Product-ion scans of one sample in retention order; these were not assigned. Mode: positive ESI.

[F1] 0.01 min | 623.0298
168.0000:101 206.9694:125 247.9207:120 290.9351:102 291.9356:91 292.9574:148 295.2072:113 309.9531:72 329.9581:96 351.9596:338 393.9659:201 402.8962:123 414.9657:79 414.9997:111 415.9750:236 416.9680:82 455.9868:232 457.9724:152 475.9937:191 477.9810:290 540.0019:763 540.0820:96 541.0123:108 542.3099:79 558.0176:256 623.0297:999

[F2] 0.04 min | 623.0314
182.9672:118 245.9322:91 272.9309:115 287.9486:98 290.9213:76 291.9376:184 307.9480:131 331.9530:109 391.9906:135 393.9727:173 395.9598:171 413.9848:164 415.9671:173 416.9508:91 450.9990:115 455.9852:249 457.9780:175 475.9948:247 477.9891:178 540.0076:999 541.0079:171 558.0118:315 623.0306:604

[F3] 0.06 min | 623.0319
125.9943:112 167.9634:151 204.9799:177 269.9344:102 289.9438:204 291.9424:153 311.9440:86 329.9652:128 352.9364:124 373.9574:236 391.9798:96 393.9724:442 413.9851:116 455.9865:212 456.9984:179 457.9779:208 475.9904:196 477.9877:424 540.0039:827 541.0044:218 558.0198:293 602.0244:90 621.3823:92 623.0328:999

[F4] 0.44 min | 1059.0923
84.1199:47 121.0650:488 122.0681:163 138.0914:999 139.0939:138 140.1022:84 922.0111:313 922.1271:33 923.0192:68

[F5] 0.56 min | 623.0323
106.0445:112 125.9879:110 155.0818:115 156.8169:115 254.9370:115 287.9572:147 290.9310:103 326.0637:117 329.9626:175 331.9495:189 334.9571:115 349.9670:105 351.9650:218 353.9600:117 371.9604:77 393.9637:79 394.0163:124 413.9734:333 455.9928:309 475.9910:194 477.9858:215 478.9803:131 540.0084:863 541.0086:192 558.0160:456 560.0123:112 620.7223:77 623.0308:999

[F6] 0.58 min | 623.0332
248.9697:126 262.9594:134 269.9468:132 287.9519:91 289.9433:117 329.9575:109 331.9609:134 349.9563:132 371.9584:99 393.9721:389 399.7784:161 413.9817:97 417.0313:122 434.9617:119 455.9915:152 457.9968:171 475.9996:266 476.0611:128 477.9911:330 478.0736:126 478.9743:119 481.1035:124 525.8746:122 540.0070:999 541.0204:173 558.0214:307 558.0754:93 623.0289:611

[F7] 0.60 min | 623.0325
125.9925:95 210.9319:107 248.1275:109 274.9355:140 329.9550:126 331.9472:183 333.9447:160 351.9590:181 353.9501:87 361.8826:101 383.2129:101 393.9710:312 398.9640:110 413.9802:137 415.9662:324 433.9925:92 455.9873:282 475.9933:189 477.9854:391 478.9704:93 540.0082:654 541.0096:154 558.0142:141 583.5675:98 623.0306:999

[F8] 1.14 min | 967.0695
183.0926:141 298.1208:96 326.2619:54 339.2453:141 346.1634:81 485.8936:126 584.5664:129 595.8231:108 699.2703:144 757.7620:174 778.7092:93 782.5914:147 803.7640:171 872.0093:126 901.3138:114 922.0110:999 922.1169:93 923.0063:312 923.0528:159 928.3326:69 963.9907:84

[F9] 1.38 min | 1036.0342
115.0372:547 116.0463:159 208.0718:192 240.0221:159 415.2749:134 600.9188:107 636.7312:123 682.7996:126 686.7009:140 706.2734:82 706.6750:115 726.7747:85 728.6300:101 734.2587:145 736.6415:99 750.6594:110 751.7164:85 753.7124:93 810.5519:79 854.6798:170 921.9800:115 922.0324:96 941.7168:82 943.9887:999 944.1584:172 944.9931:340 949.1859:170 980.2719:96

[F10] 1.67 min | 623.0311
131.9535:114 167.0733:98 246.8577:131 260.9676:90 269.9940:99 292.9370:94 323.9134:123 327.9723:94 329.9588:96 331.9504:147 333.9527:90 393.9711:107 415.9691:379 432.3760:101 434.0061:98 455.9937:93 456.9879:160 457.9780:96 475.9879:179 477.9901:248 496.0017:90 538.0142:138 540.0027:999 541.0107:109 541.9914:90 558.0175:218 620.8112:122 623.0315:719

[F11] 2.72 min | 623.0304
103.0043:162 136.0633:159 152.0618:172 158.0567:159 184.9562:184 189.0909:162 207.0869:156 248.0024:172 248.9832:346 251.7732:202 270.9816:190 274.9258:187 287.3539:202 329.9545:264 333.9340:251 340.8843:162 342.1516:184 352.9464:178 393.9770:279 418.9822:169 455.9888:248 476.0005:248 481.6925:166 540.0089:999 541.0004:175 559.0056:172 566.8346:169 623.0328:638

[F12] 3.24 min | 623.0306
183.9572:108 198.1209:118 204.9811:122 231.0899:118 244.1141:145 244.9285:114 249.1714:114 254.0144:143 257.1509:116 270.9783:131 289.9420:185 307.1186:118 319.1481:126 360.1378:116 363.0105:126 393.9722:216 403.9507:126 413.9773:172 415.9631:131 455.9791:216 463.1750:110 477.9905:214 504.9138:141 515.8171:135 540.0104:626 540.9962:174 558.0156:174 623.0291:999

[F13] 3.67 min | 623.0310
125.9968:154 176.9295:178 222.1607:156 272.9976:217 285.9537:154 287.9471:176 290.9265:167 331.9537:159 345.2175:178 393.9687:220 405.2340:203 411.9766:236 413.9752:296 414.0324:159 415.9665:308 416.9637:266 438.9400:151 456.0580:170 457.9831:203 475.9948:288 477.9850:294 497.9962:167 540.0068:999 541.1266:167 558.0176:483 597.7125:200 606.1202:167 623.0328:656

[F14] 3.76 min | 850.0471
120.9867:95 222.1074:123 230.1118:112 258.8336:173 292.0363:202 343.1745:138 377.0547:97 419.0431:97 450.1766:126 482.2596:133 486.0124:140 540.9788:107 546.6109:109 567.2178:107 582.6749:138 643.9351:171 662.6675:114 704.5320:119 736.1785:119 757.3250:121 787.4655:133 807.7540:128 807.9990:999 808.1891:102 808.9907:97 809.0822:130 822.0251:109 850.0373:225

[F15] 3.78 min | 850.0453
194.0791:109 208.1036:122 308.9188:112 315.0385:94 355.0781:82 370.1809:122 399.0396:103 466.8228:82 469.9677:107 474.9841:75 490.2241:107 506.9124:82 507.7093:75 521.8436:77 529.2944:71 562.8282:79 568.2457:92 623.9261:82 644.0057:114 681.7361:82 722.9704:77 723.2270:79 730.3812:125 745.0178:94 807.9981:999 808.2852:86 808.6300:122 808.9994:159

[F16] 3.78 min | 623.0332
125.9853:188 145.0195:170 187.0219:197 187.1089:179 195.0856:222 242.0500:182 245.1089:161 246.9923:179 263.1019:334 279.0512:173 320.1203:185 329.9578:258 387.2064:176 393.9723:188 405.2165:419 415.9661:270 416.9675:218 455.9839:291 457.9844:188 475.9891:504 477.9869:367 503.1510:179 539.9299:167 540.0067:783 558.0270:194 559.0342:191 592.1998:176 623.0319:999

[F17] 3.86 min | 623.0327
125.9942:192 156.9962:195 204.9754:178 268.9760:158 269.9374:158 311.9339:158 334.9499:166 350.9473:224 351.9546:281 382.9639:172 393.9731:230 412.1137:204 413.9731:218 415.9716:347 416.9697:187 430.2090:164 430.4069:184 455.9867:215 475.9957:224 476.5406:169 477.9865:422 494.0031:169 540.0064:999 540.0914:187 541.0054:238 558.0148:379 578.9859:161 623.0335:947

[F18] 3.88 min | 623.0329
86.0986:134 227.9609:152 230.1360:157 239.0933:127 240.9812:171 269.0968:125 304.0331:127 308.7547:136 327.1236:178 331.9549:222 340.8292:132 346.1490:148 353.9580:150 393.9650:138 455.9881:171 457.9751:178 475.9966:252 477.9883:325 478.0869:173 478.9709:143 519.7253:132 520.0017:217 540.0006:999 541.0100:252 542.0013:217 558.0183:438 601.2414:150 623.0363:568

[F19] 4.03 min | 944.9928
132.9877:433 140.0783:565 170.8613:517 259.9444:517 262.9464:565 331.1806:505 337.2056:505 366.1873:553 377.0623:662 527.0238:698 537.2493:565 549.0115:614 559.8328:421 562.9601:385 576.7686:602 601.0607:565 626.1374:445 659.0290:842 690.9692:457 718.7965:457 718.9883:433 750.6384:469 875.1238:385 884.9480:457 892.1236:626 930.1571:421 943.3899:445 944.9981:999

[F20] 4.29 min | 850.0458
243.0095:89 254.0554:116 390.8699:93 401.0835:81 409.9937:101 437.9410:101 472.7553:134 490.9062:87 523.7841:95 541.0109:91 544.1966:87 573.5458:91 576.8401:81 607.8145:93 612.7350:105 612.9466:99 681.0767:91 688.2755:99 696.7182:91 730.6871:74 766.2731:101 773.8578:91 792.8683:95 808.0040:999 808.9977:101 810.0093:89 847.3448:93 850.0464:87

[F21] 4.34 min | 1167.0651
97.8728:44 180.0715:60 235.1019:84 243.0204:999 244.0229:213 245.0179:58 245.1027:47 246.0637:312 247.0655:117 254.0587:51 432.0912:67 475.1964:51 492.9830:59 507.1405:52 572.2043:60 592.8674:52 688.1349:63 707.5743:46 722.4252:46 726.9898:42 737.3817:57 767.9195:51 863.6712:93 930.8849:70 943.9845:137 944.9887:58 945.9011:50 1083.0355:44

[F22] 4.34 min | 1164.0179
185.1400:77 207.0639:63 243.0209:999 244.0211:131 244.9626:54 245.0170:125 245.7940:52 246.0640:421 247.0641:100 284.1381:49 422.2189:47 428.1418:56 494.9888:68 495.8649:52 511.1190:45 518.6289:35 539.9759:38 563.2244:41 682.0370:60 719.7349:48 820.8685:39 920.9107:40 943.9890:254 944.4343:36 945.0284:40 1007.7539:45 1035.8387:39 1092.5813:56

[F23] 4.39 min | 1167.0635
195.1134:76 203.1070:76 224.0821:66 237.1638:79 243.0205:354 244.0209:139 245.0211:98 245.1027:66 246.0639:999 247.0646:337 248.0727:88 293.1788:85 365.1003:58 449.8224:63 456.8438:81 518.9821:66 537.0053:63 590.8123:70 722.1207:61 722.2329:61 814.1733:75 889.5963:70 893.4067:79 911.1764:58 943.9814:169 944.9866:102 945.0484:88 1065.0166:63

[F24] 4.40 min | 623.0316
104.9848:197 113.0044:238 140.0619:218 168.0020:241 174.9441:265 207.9889:207 231.0415:197 280.8406:234 290.9334:245 331.9517:207 333.9430:234 349.9799:255 351.9536:218 360.4057:200 393.9750:258 399.9812:194 413.9745:394 415.9685:218 471.2225:207 476.0218:204 476.9878:286 477.9927:595 510.7281:224 540.0069:999 541.0058:340 558.0143:302 561.9753:268 623.0331:877

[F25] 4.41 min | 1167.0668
48.9928:82 224.0818:97 243.0174:183 244.2943:86 245.0156:84 246.0649:999 247.0626:238 247.0870:158 247.1297:109 262.0383:76 337.0999:123 610.6361:111 626.9984:92 660.9852:72 766.7028:74 774.8318:95 796.0961:70 803.5112:80 835.0364:80 913.0375:84 925.7310:115 933.2034:78 938.2442:74 943.9928:294 944.9879:68 956.7964:76 961.0746:80 1105.7227:68

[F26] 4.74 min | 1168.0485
127.1480:65 129.0514:50 174.0407:44 201.7889:73 243.9986:90 247.0471:999 248.0501:271 249.0582:58 251.0732:60 267.1631:64 288.0853:57 427.2658:64 466.9255:49 497.2820:44 513.0079:56 521.8613:54 522.8381:62 531.6747:56 575.7758:57 624.1242:55 683.0961:43 737.9642:46 744.8436:49 817.8352:55 943.9878:205 945.2281:50 1039.9365:47 1108.9695:44

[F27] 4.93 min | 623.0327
103.0062:234 122.0713:190 128.0552:217 147.9521:187 243.0126:207 247.9020:238 252.9792:180 264.8806:224 269.9330:184 285.9401:228 302.1694:180 329.2551:207 347.0577:248 372.8857:248 393.9648:353 413.9935:221 415.9657:306 433.9854:194 434.3997:200 455.9814:299 457.9767:217 476.0074:180 477.9868:302 532.6699:187 540.0021:999 540.9903:234 558.0181:285 623.0310:999

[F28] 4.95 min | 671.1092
94.0678:20 99.0701:22 143.1154:19 168.0105:43 190.0351:17 210.9606:18 212.0129:24 220.1061:20 243.0559:35 246.0018:154 247.0025:32 257.0774:23 265.1686:22 269.0778:47 292.8247:19 303.0589:37 305.8446:20 326.0671:19 347.0498:999 348.0518:172 349.0465:194 349.1115:22 351.0253:17 369.0579:17 381.0211:21 399.4165:18 473.0275:19 571.0205:18

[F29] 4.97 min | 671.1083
86.0948:11 94.0652:11 168.0097:17 190.0336:13 223.1720:10 226.0678:11 235.0915:18 243.0582:15 246.0017:208 246.0442:10 247.0062:32 247.0899:20 247.9955:25 269.0733:34 282.2579:12 301.0764:11 303.0597:25 304.0621:11 344.0965:12 346.0244:10 346.9701:17 347.0500:999 348.0526:211 348.1058:15 349.0468:78 350.0442:16 389.9350:11 484.8951:11

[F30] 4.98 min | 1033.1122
113.0783:158 115.0409:162 199.0479:86 221.0893:110 243.0590:99 263.0172:105 293.2126:93 309.3869:118 347.0544:105 352.0204:107 369.0326:112 370.0429:141 385.0058:93 401.2342:91 512.0043:105 580.9771:97 683.9172:99 699.7803:86 706.1205:89 709.0571:999 710.0550:255 710.9885:91 711.0541:386 711.1263:126 713.0366:120 779.0976:103 827.6193:126 943.9995:162

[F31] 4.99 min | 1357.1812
295.0672:100 322.0343:91 347.0470:204 375.2000:79 434.1221:94 442.9679:77 467.1274:79 469.1833:102 505.5701:106 657.9116:83 708.9070:62 709.0547:999 710.0462:295 710.1619:106 711.0567:179 712.0567:149 713.0495:83 713.1209:108 754.0027:81 789.0107:98 935.0616:85 989.4175:66 1032.7247:60 1033.0824:108 1033.4147:79 1034.1241:96 1043.0736:66 1084.8018:89

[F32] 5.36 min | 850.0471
115.0314:150 164.9297:91 259.0893:105 267.1566:128 299.1274:107 342.8539:107 371.1604:107 408.9759:121 411.0166:89 423.2241:91 426.0092:153 436.9514:121 473.3519:100 481.0291:91 496.2896:123 556.8077:110 557.0141:100 600.9776:110 658.4981:114 701.2589:155 713.0148:91 741.1808:105 745.7771:91 760.9392:89 782.9808:144 807.9981:999 809.0173:125 850.0463:123

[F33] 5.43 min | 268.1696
84.9606:116 118.0636:161 119.9524:105 120.0461:132 124.1268:156 130.0605:306 131.0759:139 159.0671:999 160.0726:156 167.0862:112 168.1027:89 172.0741:206 173.0781:141 177.0405:101 183.0712:217 184.0772:375 186.0579:107 196.0779:168 198.0902:98 199.0987:110 200.1067:114 209.0910:123 210.0960:94 211.0935:132 212.1027:127 223.1454:112 225.1125:92 237.0535:92

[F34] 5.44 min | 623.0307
125.9874:203 159.9766:194 180.9739:170 188.9650:197 226.9774:179 244.1729:176 269.9908:162 270.9127:162 289.9454:229 313.2098:173 361.2021:218 374.0228:223 374.4612:165 398.9718:185 408.1964:182 416.0290:179 455.9815:285 457.9839:191 458.9765:191 476.0000:311 476.0892:235 512.0494:185 540.0091:770 541.0029:203 558.0118:218 559.0186:226 560.0019:188 623.0290:999

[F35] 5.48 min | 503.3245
96.9546:59 145.0480:89 156.0511:75 159.0727:59 168.0099:82 193.9571:59 218.1024:61 226.0768:59 228.9910:57 242.1571:69 244.1692:999 245.1733:276 256.8511:64 260.1649:541 260.1966:209 261.1692:376 267.2475:68 282.1476:59 300.9178:55 313.2062:72 318.9099:88 319.2046:85 325.0843:76 334.8369:61 337.9614:66 362.1282:61 410.1442:64 487.2880:81

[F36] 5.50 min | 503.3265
98.0065:89 121.1003:112 143.0987:84 149.9389:91 162.0524:97 164.9168:82 186.0904:82 194.0152:99 212.0273:102 212.0881:82 242.1615:168 244.1690:992 244.2018:82 245.1707:470 250.0002:116 257.1283:102 260.1643:999 261.1659:507 286.0745:101 318.9453:151 331.2527:82 334.0916:102 337.2090:77 340.2235:102 343.2330:119 355.1601:111 368.7782:97 380.8659:102

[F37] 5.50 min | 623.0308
149.0154:202 171.1472:209 206.9722:242 207.0551:179 246.9264:176 249.8996:179 260.1622:183 282.8359:169 322.0164:169 329.9660:212 391.9826:206 393.9676:259 413.9756:564 415.9781:358 455.9866:618 456.0407:229 458.8637:186 476.9742:186 477.9848:422 483.0190:219 499.1321:173 537.2121:173 540.0033:641 541.0016:375 558.0126:249 569.1599:212 621.4247:415 623.0314:999

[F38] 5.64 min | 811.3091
111.0456:22 181.1210:21 184.0704:22 229.0364:29 267.1241:34 328.7612:25 381.4482:22 387.1883:21 404.1982:20 409.1646:55 410.1641:39 413.1674:20 422.8317:24 423.2133:25 425.1375:999 425.2351:24 425.4025:19 426.1383:263 427.1361:116 427.2413:36 428.4624:21 428.5036:20 428.7917:25 443.1395:23 461.1620:23 528.0555:23 692.2602:21 738.7692:25

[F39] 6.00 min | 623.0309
125.9941:261 154.1572:314 228.0177:257 230.9658:226 275.1629:234 310.9868:279 331.9586:230 341.2657:252 347.9780:226 351.9617:265 393.9753:539 394.9795:239 410.2632:248 415.9705:279 454.2596:257 456.9709:274 458.0552:279 475.9996:663 476.0847:301 477.9907:548 501.1193:234 540.0064:999 541.0048:309 558.0061:539 602.4843:270 617.6998:243 621.4180:230 623.0311:809

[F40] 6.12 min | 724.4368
140.0712:61 168.0150:39 181.0060:39 296.3217:47 309.1946:52 313.0128:41 313.3545:106 314.1321:58 314.2026:41 328.1884:59 332.1579:39 347.7927:44 349.3143:57 356.2250:45 385.7463:52 415.2022:42 437.1940:999 437.2455:45 438.1967:195 438.2571:47 439.1314:43 439.2044:57 440.1986:40 452.9769:46 453.1673:61 536.4800:58 569.9998:40 612.9760:44

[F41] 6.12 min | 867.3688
151.0216:61 247.1671:55 284.1815:61 308.1644:61 311.2077:56 416.2074:60 437.1938:56 437.2548:52 437.9243:76 438.2018:115 441.0956:57 446.0147:45 453.1666:999 453.2296:85 454.1697:331 455.1605:110 457.2175:62 458.2382:54 476.0978:46 487.2267:46 493.2432:49 564.0263:45 590.9761:50 601.2896:53 605.5306:66 750.9976:57 772.9731:65 805.0270:55

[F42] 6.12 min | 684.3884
102.0883:101 109.0998:66 119.0810:77 131.0030:67 157.0584:95 192.1095:66 208.0948:94 234.8671:67 268.1661:323 269.1455:67 269.1737:92 270.1852:999 271.1902:316 273.2570:80 295.0946:95 297.0099:82 312.9671:80 428.2238:72 437.1939:507 437.2631:113 438.1940:216 537.0188:70 577.1313:89 579.0765:82 590.1404:64 597.9487:83 609.3150:89 611.8298:63

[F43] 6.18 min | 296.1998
110.1071:135 120.0438:128 123.0418:137 130.0620:179 131.0030:117 156.0933:150 159.0681:466 159.1028:102 168.0816:99 170.0585:95 172.0780:385 173.0770:99 173.1005:122 175.0597:126 183.1169:93 184.0755:999 184.9857:119 185.0829:283 186.0946:175 196.0890:97 197.0708:336 198.0798:128 210.0925:157 211.1002:159 212.0947:124 213.1015:137 224.1441:115 226.1246:122

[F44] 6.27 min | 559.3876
158.0615:65 179.1441:55 180.9339:56 184.0828:62 195.1383:50 199.0957:49 270.1856:394 270.2228:45 271.1884:188 271.2335:68 272.0703:65 272.2008:999 273.2057:380 274.2833:56 286.1830:145 288.1963:913 288.3419:45 289.1593:65 289.1978:171 290.2019:176 294.1815:48 300.1913:51 322.9983:73 340.9464:47 397.1990:50 435.2786:54 503.2444:52 557.1738:45

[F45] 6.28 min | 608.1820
128.0514:158 255.0766:142 259.1885:163 260.1626:473 305.0337:152 321.0290:149 349.0255:999 349.0864:158 367.0367:710 367.0800:237 368.0383:276 403.1562:289 421.1680:250 438.1334:276 438.2364:140 463.1650:255 491.1544:397 493.1552:145 502.2237:156 503.1786:234 504.1870:329 504.2348:250 505.1870:163 507.1349:287 508.1411:260 563.1729:200 590.1840:149 608.1816:560

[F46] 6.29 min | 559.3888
110.0424:42 137.0947:45 150.0534:46 151.0070:36 162.0566:42 195.0827:35 209.0422:60 238.8288:41 260.1583:42 268.7217:50 269.1586:36 270.1845:288 271.1868:46 272.2010:735 273.2051:253 274.2076:75 284.1633:35 285.1944:37 287.8998:42 288.1954:999 288.2454:65 289.2012:146 289.9440:35 357.1411:37 401.9792:45 415.1133:40 424.0834:37 430.2213:38

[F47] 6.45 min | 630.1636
87.0436:89 101.0345:98 131.9214:162 191.0198:104 232.0968:134 307.0206:130 308.9428:119 318.3030:109 357.2008:104 357.8924:92 367.0318:111 379.1568:153 380.9782:128 463.1613:104 470.2859:124 477.0435:141 503.1889:94 503.3598:102 504.1824:111 513.2867:94 518.1032:117 555.1714:92 556.5868:126 576.3145:117 584.1667:100 591.3381:96 603.1472:124 630.1628:999

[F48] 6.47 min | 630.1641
127.0762:76 168.0046:78 168.0407:97 191.1077:82 216.8827:139 252.9632:78 257.9960:97 279.0973:116 301.1866:111 323.2731:75 344.2206:87 349.0391:78 349.1951:85 370.9992:80 371.0912:78 383.9132:71 387.2036:80 434.1384:92 442.9085:75 458.2166:71 463.1230:101 497.1709:111 497.6674:90 504.1860:76 509.0890:71 527.1692:113 627.3011:85 630.1624:999

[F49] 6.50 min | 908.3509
129.1033:81 148.0319:95 160.9107:109 162.0854:85 198.1095:80 218.8164:97 253.9698:118 317.1552:86 323.1554:111 342.3057:109 372.2104:83 430.1841:80 563.0165:102 577.5086:143 608.1772:88 611.7217:80 628.1403:112 630.1654:999 630.2375:228 631.1641:351 647.1569:97 648.1542:97 648.1940:116 649.1965:90 671.0806:135 739.2339:86 756.1816:86 799.9871:81

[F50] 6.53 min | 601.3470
100.0758:92 104.1047:86 171.0719:79 228.1228:121 289.0139:97 292.1381:92 301.1766:96 313.2134:107 321.1112:81 323.1596:999 323.2520:132 324.1613:278 329.1795:103 338.1808:96 338.2540:96 349.0246:86 356.2363:86 361.2211:86 371.1758:92 387.3096:103 399.2340:103 417.1935:81 451.1554:109 500.1410:99 569.3168:88 583.1642:103 598.3006:105 598.3524:94

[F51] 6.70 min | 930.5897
124.0138:77 142.0282:73 239.2364:92 249.0518:83 250.8022:98 264.3211:81 294.1697:84 313.2718:459 314.2700:106 315.2749:77 351.9792:106 393.2383:81 419.6613:93 436.2797:210 437.2896:156 451.2268:90 454.2931:999 455.2993:132 456.3014:110 459.2512:89 478.3078:75 499.2877:129 500.2887:72 523.2788:73 559.1363:84 656.1942:72 749.4726:83 845.0543:84

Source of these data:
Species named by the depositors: Homo sapiens
MS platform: maXis
Preparation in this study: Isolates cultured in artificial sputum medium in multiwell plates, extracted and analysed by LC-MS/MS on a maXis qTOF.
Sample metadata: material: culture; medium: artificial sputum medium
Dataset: CF Strains ASM Media
Tags: Cystic Fibrosis, isolates, pathogen
MassIVE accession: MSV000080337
